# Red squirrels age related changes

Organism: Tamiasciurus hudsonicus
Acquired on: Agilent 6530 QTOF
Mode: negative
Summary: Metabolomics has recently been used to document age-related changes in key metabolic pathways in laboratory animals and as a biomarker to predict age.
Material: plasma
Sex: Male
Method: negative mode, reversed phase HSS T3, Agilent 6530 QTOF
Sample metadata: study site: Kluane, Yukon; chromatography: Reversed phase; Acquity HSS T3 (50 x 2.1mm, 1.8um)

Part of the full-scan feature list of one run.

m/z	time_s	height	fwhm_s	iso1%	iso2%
525.236	774	2.5e3	6	34	-
217.865	775	1.5e3	61	-	-
345.156	776	8.9e3	5	19	-
509.239	776	6.5e3	5	26	-
157.087	777	7.8e3	6	10	-
401.145	777	4.0e3	5	20	-
385.170	778	5.3e3	10	-	-
171.102	778	1.6e3	7	-	-
201.113	779	2.9e3	6	-	-
130.950	779	1.6e3	38	-	-
347.185	780	4.0e3	5	26	-
173.117	780	3.8e3	6	12	-
205.839	781	4.3e3	158	-	-
227.128	781	2.0e3	7	-	-
242.945	783	1.5e3	22	-	-
360.239	784	3.8e3	7	29	-
423.203	785	2.9e3	5	25	-
682.301	785	1.5e3	5	-	-
441.161	785	3.2e3	11	-	-
413.174	785	2.9e3	6	20	-
511.256	788	5.5e3	5	30	11
507.224	788	7.6e3	5	32	-
331.153	789	2.6e3	6	-	-
313.165	789	1.7e3	16	-	-
130.948	790	1.9e3	31	-	-
445.207	791	2.6e3	6	26	-
277.083	791	1.9e3	8	-	-
223.096	791	2.2e3	5	-	-
415.179	791	1.8e3	12	31	-
431.193	793	2.1e3	5	20	-
281.186	793	1.9e3	5	-	-
209.834	794	1.5e3	126	-	-
200.129	797	3.3e3	5	-	-
217.061	797	2.5e3	5	-	-
227.091	797	3.9e3	6	-	-
317.118	800	1.5e3	6	26	-
213.113	801	2.1e3	5	-	-
130.951	801	1.5e3	4	-	-
511.251	803	1.6e3	4	-	-
511.255	804	1.8e3	4	31	29
185.118	804	2.7e3	6	-	-
115.076	805	8.2e3	5	10	-
229.108	805	4.4e3	6	14	-
190.933	805	1.8e3	8	-	-
297.099	805	1.7e3	4	-	-
509.238	805	1.5e3	15	43	-
427.164	807	3.2e3	3	-	-
227.129	807	1.7e3	5	-	-
188.951	807	1.5e3	11	-	-
127.113	809	1.6e3	6	-	-
171.102	810	1.7e3	7	-	-
223.100	811	2.6e3	6	-	-
203.129	811	2.4e3	6	-	-
207.931	811	1.5e3	64	-	-
409.135	812	1.4e3	31	24	-
401.209	814	7.1e3	5	25	35
405.193	815	7.7e3	5	27	-
530.279	815	2.2e3	7	-	-
422.182	815	1.5e3	5	45	-
134.866	816	1.6e3	11	-	-
443.178	818	1.5e3	9	-	-
513.271	818	6.6e3	6	33	-
239.091	819	2.5e3	5	-	-
471.222	819	2.4e3	6	34	-
445.205	820	1.6e3	6	29	-
171.102	820	7.2e3	5	15	-
127.113	821	6.4e3	5	12	-
507.223	821	1.6e3	12	-	-
199.134	821	1.5e3	5	-	-
359.172	822	6.2e3	5	20	9
309.902	823	2.0e3	8	-	-
311.899	824	2.2e3	7	-	-
217.048	824	1.9e3	6	-	-
149.060	824	1.7e3	6	-	-
185.118	825	7.8e3	5	11	-
197.117	826	1.8e3	6	-	-
242.946	827	1.7e3	47	-	-
387.202	828	8.9e3	5	23	-
343.141	829	1.7e3	7	-	-
375.181	830	2.2e3	8	26	-
419.227	831	1.6e3	11	27	-
269.174	831	1.5e3	3	-	-
493.245	832	8.1e3	5	31	10
207.931	832	1.5e3	50	-	-
290.143	833	2.2e3	5	-	-
443.222	833	1.9e3	6	37	-
213.113	833	2.1e3	5	-	-
190.928	834	2.0e3	294	-	-
377.195	834	1.7e3	6	-	-
385.187	835	5.8e3	5	20	-
443.179	838	1.7e3	6	-	-
471.223	839	7.1e3	5	26	-
581.260	841	2.0e3	4	44	-
381.228	841	2.3e3	5	23	-
331.191	842	3.2e3	5	24	-
493.156	842	2.5e3	6	48	17
424.197	842	4.6e3	7	34	-
225.112	842	2.2e3	12	-	-
475.196	842	2.2e3	6	29	-
486.067	843	1.6e3	6	-	-
344.149	843	2.1e3	7	39	-
712.287	844	1.5e3	6	-	-
281.138	845	1.9e3	6	20	-
303.145	845	7.0e3	5	16	-
711.283	845	3.9e3	7	-	-
229.144	845	2.2e3	5	-	-
265.851	846	1.8e3	63	-	-
160.842	847	5.1e3	44	-	-
162.839	847	4.9e3	44	-	-
257.819	847	3.6e3	62	-	-
385.188	847	2.0e3	5	24	-
551.203	847	1.5e3	5	37	-
709.269	848	7.2e3	7	35	-
561.232	848	4.0e3	5	46	13
459.222	848	2.2e3	6	23	-
255.822	848	3.7e3	63	-	-
183.102	848	3.0e3	6	19	-
431.227	849	2.4e3	5	-	-
157.086	849	2.8e3	6	-	-
427.195	850	3.1e3	3	-	-
209.087	850	1.5e3	10	-	-
239.128	851	2.4e3	8	-	-
197.117	851	1.9e3	7	-	-
491.229	852	5.6e3	5	26	-
290.143	852	3.4e3	4	27	-
215.869	854	2.1e3	65	-	-
242.947	854	1.5e3	23	-	-
134.866	854	1.9e3	45	-	-
183.102	858	2.7e3	6	18	-
427.164	858	2.1e3	6	-	-
514.285	860	4.9e3	6	34	13
507.225	860	2.3e3	6	30	-
213.113	860	2.3e3	5	-	-
343.141	861	6.4e3	5	-	-
228.160	861	4.1e3	5	-	-
344.148	862	5.2e3	7	35	-
711.284	863	8.1e3	7	37	12
614.331	864	3.3e3	8	30	-
427.195	865	1.5e3	5	-	-
685.272	866	1.9e3	13	-	-
393.192	866	2.7e3	6	31	-
521.239	866	1.5e3	5	51	-
493.243	868	2.0e3	6	47	-
173.118	869	2.8e3	5	-	-
515.287	869	3.3e3	5	32	-
491.228	869	1.9e3	4	-	-
667.332	870	2.5e3	20	38	-
634.297	871	2.0e3	4	41	27
387.201	871	1.5e3	6	-	-
507.224	873	5.3e3	6	34	-
267.848	874	1.5e3	46	-	-
505.209	874	2.8e3	6	43	-
344.149	875	1.5e3	8	-	-
347.185	876	2.2e3	8	33	-
377.197	876	4.0e3	5	28	-
471.224	876	3.0e3	5	22	-
509.239	877	2.9e3	8	33	-
608.284	877	2.0e3	5	32	24
614.331	878	3.2e3	7	-	-
527.251	878	2.8e3	5	32	-
491.229	878	2.1e3	6	35	-
219.847	878	1.9e3	63	-	-
221.081	878	1.6e3	6	-	-
229.144	879	1.6e3	6	-	-
413.171	880	3.1e3	38	-	-
539.252	880	1.8e3	6	36	-
667.330	880	1.5e3	6	41	-
421.189	881	1.6e3	5	-	-
451.198	881	3.7e3	6	26	-
513.270	883	1.7e3	7	-	-
180.103	883	1.6e3	5	-	-
132.868	883	1.6e3	85	-	-
511.255	888	8.0e3	8	-	-
221.082	888	4.7e3	5	17	-
387.202	888	3.0e3	5	-	-
449.182	888	1.5e3	5	-	-
329.160	889	3.8e3	6	19	-
507.224	889	2.4e3	6	29	-
682.317	889	2.2e3	8	41	19
606.301	889	1.5e3	8	37	-
427.197	890	1.6e3	6	-	-
604.301	891	4.1e3	8	32	-
525.235	891	3.6e3	7	-	-
512.259	892	2.5e3	9	-	-
491.229	893	2.6e3	5	37	-
612.315	893	2.3e3	12	35	-
653.354	893	3.3e3	5	39	14
207.139	894	1.4e3	6	-	-
526.277	895	2.6e3	7	-	-
209.834	896	1.8e3	85	-	-
514.282	896	4.2e3	10	32	12
207.930	898	1.6e3	29	-	-
134.865	899	1.7e3	48	-	-
242.945	899	1.6e3	19	-	-
171.102	900	1.8e3	8	-	-
387.203	901	5.3e3	5	23	8
415.192	903	1.8e3	8	-	-
265.851	903	1.7e3	12	-	-
682.319	903	1.6e3	10	37	27
604.302	904	3.5e3	8	33	38
